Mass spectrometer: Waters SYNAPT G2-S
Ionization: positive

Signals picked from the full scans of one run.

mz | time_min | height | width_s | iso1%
158.093 | 0.77 | 2.1e3 | 17 | -
219.048 | 0.77 | 1.5e3 | 17 | -
123.056 | 0.77 | 1.3e3 | 40 | -
152.071 | 0.77 | 1.2e3 | 32 | -
218.988 | 0.77 | 1.1e3 | 37 | -
209.056 | 0.85 | 2.2e3 | 13 | -
124.076 | 0.85 | 1.9e3 | 25 | -
142.939 | 0.85 | 1.8e3 | 17 | -
255.096 | 0.85 | 1.8e3 | 17 | -
169.061 | 0.85 | 1.7e3 | 17 | -
126.055 | 0.85 | 1.6e3 | 20 | -
186.076 | 0.85 | 1.4e3 | 13 | -
262.889 | 0.85 | 1.3e3 | 13 | -
274.955 | 0.85 | 1.2e3 | 17 | -
350.145 | 0.85 | 1.0e3 | 20 | -
170.081 | 0.85 | 1.0e3 | 33 | -
247.140 | 0.85 | 8.1e2 | 17 | -
404.998 | 0.90 | 2.1e3 | 15 | -
349.140 | 0.90 | 1.7e3 | 15 | -
299.933 | 0.90 | 1.1e3 | 23 | -
221.066 | 0.90 | 1.1e3 | 15 | -
258.981 | 0.90 | 1.0e3 | 28 | -
124.040 | 0.90 | 8.3e2 | 17 | -
144.009 | 0.90 | 3.6e2 | 20 | -
223.939 | 0.98 | 1.4e3 | 15 | -
227.103 | 0.98 | 1.0e3 | 15 | -
145.967 | 0.98 | 9.5e2 | 28 | -
219.967 | 0.98 | 6.2e2 | 25 | -
140.987 | 0.98 | 5.4e2 | 36 | -
220.120 | 1.04 | 2.0e3 | 20 | -
180.102 | 1.04 | 1.7e3 | 20 | -
224.054 | 1.04 | 1.5e3 | 16 | -
354.129 | 1.04 | 1.4e3 | 20 | -
360.032 | 1.04 | 1.3e3 | 23 | -
173.961 | 1.04 | 1.3e3 | 36 | -
230.114 | 1.04 | 1.2e3 | 32 | -
154.062 | 1.04 | 1.1e3 | 37 | -
229.033 | 1.04 | 1.1e3 | 28 | -
227.140 | 1.04 | 1.0e3 | 15 | -
159.077 | 1.04 | 8.2e2 | 25 | -
269.160 | 1.04 | 7.2e2 | 15 | -
112.077 | 1.10 | 2.0e3 | 53 | -
384.188 | 1.10 | 2.0e3 | 28 | -
383.094 | 1.10 | 1.8e3 | 20 | -
116.108 | 1.10 | 1.7e3 | 15 | -
222.074 | 1.10 | 1.6e3 | 12 | -
124.992 | 1.10 | 1.6e3 | 20 | -
353.085 | 1.10 | 1.3e3 | 20 | -
170.043 | 1.10 | 1.1e3 | 20 | -
276.181 | 1.10 | 6.7e2 | 23 | -
310.103 | 1.10 | 6.3e2 | 23 | -
176.045 | 1.10 | 4.3e2 | 20 | -
224.067 | 1.18 | 2.1e3 | 16 | -
281.075 | 1.18 | 1.5e3 | 16 | -
172.097 | 1.18 | 1.4e3 | 15 | -
288.121 | 1.18 | 1.4e3 | 21 | -
261.084 | 1.18 | 1.4e3 | 41 | -
442.106 | 1.18 | 1.2e3 | 16 | -
308.085 | 1.18 | 1.1e3 | 33 | -
366.178 | 1.18 | 1.0e3 | 28 | -
175.108 | 1.18 | 9.7e2 | 28 | -
152.057 | 1.18 | 9.1e2 | 40 | -
274.164 | 1.18 | 8.0e2 | 20 | -
280.091 | 1.18 | 7.8e2 | 41 | -
313.083 | 1.18 | 6.8e2 | 20 | -
157.966 | 1.18 | 3.1e2 | 32 | -
264.975 | 1.24 | 2.1e3 | 12 | -
198.075 | 1.24 | 1.8e3 | 20 | -
368.063 | 1.24 | 1.6e3 | 16 | -
156.139 | 1.24 | 1.2e3 | 16 | -
169.049 | 1.24 | 1.1e3 | 21 | -
242.101 | 1.24 | 9.3e2 | 28 | -
177.958 | 1.24 | 4.2e2 | 36 | -
169.907 | 1.24 | 3.8e2 | 28 | -
153.055 | 1.32 | 2.1e3 | 20 | -
167.082 | 1.32 | 1.3e3 | 21 | -
185.093 | 1.32 | 1.2e3 | 20 | -
379.087 | 1.32 | 1.0e3 | 21 | -
212.092 | 1.32 | 9.6e2 | 25 | -
311.125 | 1.32 | 9.2e2 | 16 | -
172.040 | 1.32 | 7.8e2 | 23 | -
357.103 | 1.32 | 6.8e2 | 21 | -
110.010 | 1.32 | 3.7e2 | 23 | -
341.049 | 1.37 | 2.0e3 | 20 | -
300.051 | 1.37 | 1.5e3 | 16 | -
108.045 | 1.37 | 1.2e3 | 32 | -
217.017 | 1.37 | 1.1e3 | 16 | -
365.044 | 1.37 | 7.6e2 | 16 | -
243.043 | 1.37 | 6.5e2 | 16 | -
164.931 | 1.37 | 5.6e2 | 16 | -
115.040 | 1.37 | 3.8e2 | 28 | -
187.058 | 1.45 | 1.6e3 | 25 | -
210.076 | 1.45 | 1.5e3 | 69 | -
234.086 | 1.45 | 1.2e3 | 15 | -
143.002 | 1.45 | 5.4e2 | 23 | -
193.930 | 1.45 | 5.0e2 | 36 | -
301.079 | 1.45 | 3.9e2 | 23 | -
193.047 | 1.45 | 3.6e2 | 15 | -
186.057 | 1.51 | 1.7e3 | 12 | -
429.098 | 1.51 | 1.5e3 | 12 | -
159.066 | 1.51 | 1.3e3 | 16 | -
212.104 | 1.51 | 1.2e3 | 16 | -
190.046 | 1.51 | 9.7e2 | 15 | -
139.989 | 1.51 | 7.9e2 | 43 | -
114.972 | 1.51 | 4.8e2 | 33 | -
190.934 | 1.57 | 1.7e3 | 15 | -
137.988 | 1.57 | 1.7e3 | 40 | -
195.912 | 1.57 | 1.6e3 | 28 | -
268.911 | 1.57 | 1.0e3 | 20 | -
151.923 | 1.57 | 9.8e2 | 16 | -
250.958 | 1.57 | 8.3e2 | 12 | -
136.050 | 1.57 | 7.7e2 | 25 | -
112.957 | 1.57 | 7.6e2 | 23 | -
167.918 | 1.57 | 7.3e2 | 28 | -
159.957 | 1.57 | 7.1e2 | 23 | -
245.895 | 1.57 | 7.0e2 | 20 | -
144.993 | 1.57 | 6.9e2 | 36 | -
126.972 | 1.57 | 6.9e2 | 40 | -
115.966 | 1.57 | 6.1e2 | 43 | -
244.062 | 1.65 | 1.2e3 | 28 | -
413.267 | 1.65 | 1.2e3 | 41 | -
209.042 | 1.65 | 8.8e2 | 15 | -
155.003 | 1.65 | 8.7e2 | 20 | -
130.967 | 1.65 | 7.4e2 | 36 | -
182.997 | 1.65 | 6.9e2 | 32 | -
117.936 | 1.65 | 5.0e2 | 20 | -
226.071 | 1.79 | 2.0e3 | 29 | -
201.075 | 1.79 | 1.4e3 | 33 | -
199.058 | 1.79 | 1.0e3 | 36 | -
222.112 | 1.85 | 2.2e3 | 42 | -
126.056 | 1.85 | 1.8e3 | 21 | -
224.091 | 1.85 | 1.7e3 | 20 | -
156.102 | 1.85 | 1.5e3 | 34 | -
253.069 | 1.93 | 2.1e3 | 37 | -
413.104 | 1.93 | 2.1e3 | 25 | -
222.076 | 1.93 | 2.0e3 | 25 | -
286.073 | 1.93 | 2.0e3 | 50 | -
225.124 | 1.93 | 1.9e3 | 41 | -
315.105 | 1.93 | 1.9e3 | 16 | -
308.153 | 1.93 | 1.9e3 | 29 | -
224.129 | 1.93 | 1.7e3 | 33 | -
204.087 | 1.93 | 1.7e3 | 17 | -
241.069 | 1.93 | 1.4e3 | 20 | -
145.065 | 1.99 | 2.2e3 | 34 | -
178.087 | 1.99 | 2.1e3 | 37 | -
236.129 | 1.99 | 2.1e3 | 21 | -
199.095 | 1.99 | 2.0e3 | 45 | -
267.083 | 1.99 | 1.9e3 | 37 | -
122.027 | 1.99 | 1.9e3 | 41 | -
218.082 | 1.99 | 1.9e3 | 34 | -
252.124 | 1.99 | 1.7e3 | 37 | -
453.101 | 1.99 | 1.3e3 | 24 | -
168.102 | 1.99 | 1.2e3 | 34 | -
286.109 | 2.05 | 2.1e3 | 21 | -
121.065 | 2.05 | 2.1e3 | 53 | -
232.097 | 2.05 | 2.0e3 | 29 | -
440.158 | 2.05 | 1.5e3 | 24 | -
182.118 | 2.05 | 1.1e3 | 34 | -
257.083 | 2.13 | 2.2e3 | 17 | -
469.203 | 2.13 | 1.8e3 | 20 | -
211.095 | 2.13 | 1.8e3 | 49 | -
135.081 | 2.13 | 1.7e3 | 57 | -
313.162 | 2.13 | 1.7e3 | 22 | -
437.105 | 2.13 | 1.6e3 | 29 | -
235.059 | 2.13 | 1.6e3 | 37 | -
250.071 | 2.13 | 1.6e3 | 25 | -
133.066 | 2.13 | 1.5e3 | 69 | -
264.124 | 2.13 | 1.5e3 | 49 | -
267.085 | 2.13 | 1.1e3 | 32 | -
261.075 | 2.13 | 1.1e3 | 54 | -
105.071 | 2.19 | 1.9e3 | 54 | -
189.091 | 2.19 | 1.8e3 | 61 | -
279.084 | 2.19 | 1.6e3 | 29 | -
235.096 | 2.19 | 1.6e3 | 61 | -
265.142 | 2.27 | 1.7e3 | 32 | -
161.060 | 2.27 | 1.7e3 | 61 | -
337.091 | 2.27 | 1.5e3 | 20 | -
384.131 | 2.41 | 2.1e3 | 37 | -
328.119 | 2.41 | 2.0e3 | 16 | -
182.058 | 2.41 | 2.0e3 | 29 | -
247.059 | 2.41 | 1.6e3 | 41 | -
137.097 | 2.41 | 1.4e3 | 50 | -
173.133 | 2.41 | 1.3e3 | 54 | -
353.158 | 2.41 | 1.1e3 | 37 | -
195.100 | 2.41 | 9.0e2 | 61 | -
311.183 | 2.47 | 1.8e3 | 29 | -
318.227 | 2.47 | 1.6e3 | 25 | -
249.148 | 2.47 | 1.6e3 | 15 | -
371.131 | 2.47 | 1.5e3 | 29 | -
343.135 | 2.47 | 1.2e3 | 41 | -
293.101 | 2.53 | 2.0e3 | 41 | -
133.102 | 2.53 | 1.9e3 | 49 | -
283.152 | 2.53 | 1.6e3 | 24 | -
353.122 | 2.53 | 1.5e3 | 34 | -
453.173 | 2.53 | 1.1e3 | 36 | -
151.113 | 2.53 | 9.7e2 | 66 | -
421.147 | 2.53 | 7.9e2 | 24 | -
121.102 | 2.61 | 2.2e3 | 29 | -
242.081 | 2.61 | 2.1e3 | 29 | -
131.086 | 2.61 | 1.7e3 | 66 | -
291.122 | 2.61 | 1.5e3 | 15 | -
304.122 | 2.61 | 1.4e3 | 17 | -
357.187 | 2.61 | 1.4e3 | 22 | -
471.183 | 2.61 | 9.8e2 | 36 | -
177.092 | 2.61 | 9.7e2 | 24 | -
463.121 | 2.61 | 9.4e2 | 40 | -
103.056 | 2.67 | 1.3e3 | 37 | -
201.164 | 2.67 | 1.2e3 | 25 | -
301.075 | 2.67 | 9.2e2 | 92 | -
263.090 | 2.75 | 1.8e3 | 50 | -
201.956 | 2.75 | 1.7e3 | 29 | -
159.117 | 2.75 | 1.4e3 | 74 | -
207.139 | 2.75 | 1.4e3 | 49 | -
219.175 | 2.75 | 9.1e2 | 40 | -
339.141 | 2.75 | 6.0e2 | 40 | -
268.117 | 2.81 | 2.2e3 | 24 | -
184.098 | 2.81 | 1.3e3 | 25 | -
213.112 | 2.89 | 2.1e3 | 24 | -
123.118 | 2.89 | 6.3e2 | 62 | -
169.123 | 2.95 | 7.1e2 | 40 | -
413.143 | 2.95 | 6.5e2 | 48 | -
447.124 | 3.01 | 7.7e2 | 20 | -
309.167 | 3.01 | 3.7e2 | 20 | -
399.164 | 3.09 | 2.1e3 | 37 | -
381.115 | 3.09 | 1.9e3 | 25 | -
203.070 | 3.09 | 1.4e3 | 49 | -
281.102 | 3.09 | 1.4e3 | 37 | -
467.150 | 3.09 | 1.2e3 | 25 | -
207.112 | 3.09 | 4.8e2 | 33 | -
295.188 | 3.14 | 1.6e3 | 28 | -
454.211 | 3.14 | 1.1e3 | 44 | -
219.103 | 3.14 | 8.6e2 | 37 | -
285.076 | 3.14 | 4.1e2 | 40 | -
479.125 | 3.22 | 1.1e3 | 25 | -
428.160 | 3.22 | 6.6e2 | 21 | -
117.935 | 3.28 | 9.9e2 | 97 | -
147.117 | 3.28 | 9.6e2 | 57 | -
343.133 | 3.28 | 6.8e2 | 43 | -
293.173 | 3.36 | 7.2e2 | 28 | -
431.187 | 3.36 | 6.5e2 | 52 | -
124.956 | 3.36 | 3.1e2 | 25 | -
327.106 | 3.42 | 2.2e3 | 37 | -
337.163 | 3.42 | 1.3e3 | 33 | -
371.167 | 3.42 | 1.2e3 | 53 | -
227.069 | 3.42 | 6.9e2 | 25 | -
234.083 | 3.42 | 6.3e2 | 45 | -
225.124 | 3.42 | 5.1e2 | 37 | -
141.020 | 3.42 | 3.8e2 | 32 | -
295.151 | 3.48 | 2.2e3 | 32 | -
469.179 | 3.48 | 1.8e3 | 20 | -
117.071 | 3.48 | 1.7e3 | 23 | -
288.126 | 3.48 | 1.2e3 | 15 | -
239.126 | 3.48 | 1.2e3 | 20 | -
273.113 | 3.48 | 9.1e2 | 53 | -
433.113 | 3.48 | 7.7e2 | 23 | -
179.066 | 3.48 | 7.0e2 | 43 | -
145.065 | 3.48 | 7.0e2 | 45 | -
261.110 | 3.48 | 5.3e2 | 37 | -
191.934 | 3.48 | 4.2e2 | 52 | -
135.993 | 3.48 | 3.2e2 | 36 | -
149.060 | 3.56 | 2.1e3 | 17 | -
401.112 | 3.56 | 2.1e3 | 33 | -
307.153 | 3.56 | 1.4e3 | 20 | -
279.122 | 3.56 | 9.8e2 | 37 | -
416.075 | 3.56 | 9.5e2 | 57 | -
309.169 | 3.56 | 8.8e2 | 28 | -
408.134 | 3.56 | 6.8e2 | 43 | -
277.141 | 3.56 | 6.5e2 | 81 | -
257.082 | 3.56 | 3.3e2 | 28 | -
163.112 | 3.62 | 1.4e3 | 17 | -
259.097 | 3.62 | 1.2e3 | 25 | -
394.195 | 3.62 | 9.7e2 | 28 | -
289.104 | 3.62 | 7.6e2 | 20 | -
181.072 | 3.62 | 6.2e2 | 85 | -
173.079 | 3.69 | 1.8e3 | 17 | -
203.108 | 3.69 | 1.5e3 | 33 | -
267.158 | 3.69 | 1.0e3 | 32 | -
271.096 | 3.69 | 8.6e2 | 25 | -
117.960 | 3.69 | 6.7e2 | 146 | -
188.938 | 3.69 | 3.3e2 | 36 | -
102.014 | 3.69 | 3.2e2 | 129 | -
229.082 | 3.75 | 1.5e3 | 20 | -
401.142 | 3.75 | 1.4e3 | 48 | -
147.045 | 3.75 | 5.3e2 | 36 | -
152.986 | 3.75 | 4.6e2 | 61 | -
116.976 | 3.75 | 3.0e2 | 129 | -
199.181 | 3.83 | 2.1e3 | 15 | -
233.116 | 3.83 | 1.6e3 | 33 | -
421.111 | 3.83 | 1.1e3 | 15 | -
377.086 | 3.83 | 9.8e2 | 28 | -
335.149 | 3.83 | 6.8e2 | 40 | -
237.149 | 3.83 | 6.2e2 | 48 | -
191.144 | 3.89 | 1.5e3 | 33 | -
223.064 | 3.89 | 5.6e2 | 20 | -
209.154 | 3.89 | 4.3e2 | 28 | -
325.056 | 3.89 | 3.9e2 | 56 | -
136.932 | 3.95 | 1.1e3 | 189 | -
563.245 | 3.95 | 4.1e2 | 20 | -
471.183 | 4.03 | 1.9e3 | 28 | -
399.162 | 4.03 | 1.9e3 | 20 | -
423.127 | 4.03 | 1.7e3 | 28 | -
247.094 | 4.03 | 1.3e3 | 20 | -
435.198 | 4.03 | 7.5e2 | 32 | -
196.913 | 4.03 | 3.9e2 | 48 | -
476.190 | 4.09 | 2.1e3 | 28 | -
364.060 | 4.09 | 1.1e3 | 32 | -
237.935 | 4.09 | 6.7e2 | 93 | -
150.915 | 4.09 | 4.5e2 | 48 | -
333.130 | 4.16 | 1.6e3 | 28 | -
221.116 | 4.16 | 1.5e3 | 24 | -
133.065 | 4.16 | 9.0e2 | 28 | -
413.141 | 4.22 | 1.8e3 | 17 | -
523.251 | 4.22 | 7.4e2 | 32 | -
306.136 | 4.22 | 6.1e2 | 53 | -
133.102 | 4.30 | 2.1e3 | 15 | -
119.086 | 4.30 | 2.0e3 | 15 | -
177.128 | 4.30 | 2.0e3 | 33 | -
409.183 | 4.30 | 1.8e3 | 24 | -
159.118 | 4.30 | 1.7e3 | 15 | -
128.062 | 4.30 | 1.7e3 | 24 | -
132.082 | 4.30 | 1.7e3 | 32 | -
131.086 | 4.30 | 1.6e3 | 15 | -
109.102 | 4.30 | 1.3e3 | 17 | -
175.112 | 4.30 | 1.2e3 | 33 | -
157.102 | 4.30 | 1.2e3 | 24 | -
159.080 | 4.30 | 1.2e3 | 24 | -
189.127 | 4.30 | 1.2e3 | 28 | -
141.070 | 4.30 | 1.1e3 | 20 | -
145.064 | 4.30 | 1.1e3 | 12 | -
232.997 | 4.30 | 9.5e2 | 15 | -
173.097 | 4.30 | 8.8e2 | 15 | -
219.101 | 4.30 | 7.6e2 | 15 | -
217.123 | 4.30 | 7.3e2 | 49 | -
207.138 | 4.30 | 6.2e2 | 41 | -
113.940 | 4.30 | 5.8e2 | 88 | -
229.156 | 4.30 | 5.5e2 | 20 | -
214.986 | 4.30 | 5.5e2 | 41 | -
307.152 | 4.30 | 3.9e2 | 36 | -
209.116 | 4.36 | 1.3e3 | 17 | -
301.077 | 4.36 | 7.3e2 | 40 | -
411.159 | 4.36 | 4.6e2 | 53 | -
407.131 | 4.42 | 2.0e3 | 20 | -
370.106 | 4.42 | 1.4e3 | 28 | -
387.162 | 4.42 | 1.2e3 | 25 | -
261.114 | 4.42 | 4.4e2 | 28 | -
197.911 | 4.42 | 3.8e2 | 53 | -
301.162 | 4.50 | 1.2e3 | 20 | -
233.153 | 4.50 | 8.2e2 | 13 | -
203.070 | 4.50 | 7.5e2 | 61 | -
249.148 | 4.56 | 1.6e3 | 25 | -
154.967 | 4.56 | 9.3e2 | 65 | -
148.113 | 4.56 | 8.9e2 | 138 | -
215.107 | 4.56 | 4.7e2 | 45 | -
191.071 | 4.56 | 4.1e2 | 61 | -
235.133 | 4.64 | 2.2e3 | 21 | -
163.076 | 4.64 | 1.9e3 | 20 | -
297.167 | 4.64 | 1.2e3 | 36 | -
144.993 | 4.64 | 1.0e3 | 153 | -
327.133 | 4.64 | 5.0e2 | 25 | -
156.043 | 4.64 | 2.8e2 | 93 | -
273.109 | 4.69 | 1.5e3 | 28 | -
147.081 | 4.69 | 1.5e3 | 28 | -
192.949 | 4.69 | 1.4e3 | 73 | -
114.972 | 4.69 | 9.5e2 | 186 | -
453.171 | 4.69 | 9.1e2 | 20 | -
227.884 | 4.69 | 4.5e2 | 117 | -
195.929 | 4.69 | 2.8e2 | 28 | -
280.097 | 4.69 | 2.6e2 | 36 | -
151.923 | 4.77 | 1.5e3 | 141 | -
283.165 | 4.77 | 9.7e2 | 23 | -
305.146 | 4.77 | 9.3e2 | 40 | -
286.921 | 4.77 | 7.3e2 | 96 | -
545.286 | 4.77 | 5.2e2 | 20 | -
486.236 | 4.77 | 5.1e2 | 28 | -
247.095 | 4.77 | 4.2e2 | 20 | -
270.910 | 4.77 | 3.7e2 | 48 | -
309.080 | 4.77 | 3.6e2 | 93 | -
192.923 | 4.77 | 2.8e2 | 76 | -
457.204 | 4.83 | 2.0e3 | 16 | 17
413.142 | 4.83 | 1.8e3 | 20 | -
158.962 | 4.83 | 1.1e3 | 182 | -
281.171 | 4.83 | 6.0e2 | 20 | -
179.918 | 4.83 | 5.1e2 | 136 | -
250.900 | 4.89 | 1.2e3 | 132 | -
209.928 | 4.89 | 8.5e2 | 161 | -
184.886 | 4.89 | 5.2e2 | 108 | -
192.935 | 4.89 | 4.3e2 | 23 | -
425.180 | 4.89 | 2.1e2 | 28 | -
203.107 | 4.97 | 1.9e3 | 16 | -
209.939 | 4.97 | 1.3e3 | 96 | -
269.912 | 4.97 | 8.4e2 | 88 | -
307.862 | 4.97 | 4.2e2 | 56 | -
213.923 | 4.97 | 3.9e2 | 72 | -
201.887 | 4.97 | 3.5e2 | 64 | -
138.965 | 4.97 | 2.0e2 | 43 | -
153.020 | 5.02 | 1.6e3 | 28 | -
471.220 | 5.02 | 6.5e2 | 13 | -
471.160 | 5.02 | 5.4e2 | 33 | -
156.891 | 5.02 | 5.0e2 | 40 | -
195.065 | 5.02 | 4.8e2 | 36 | -
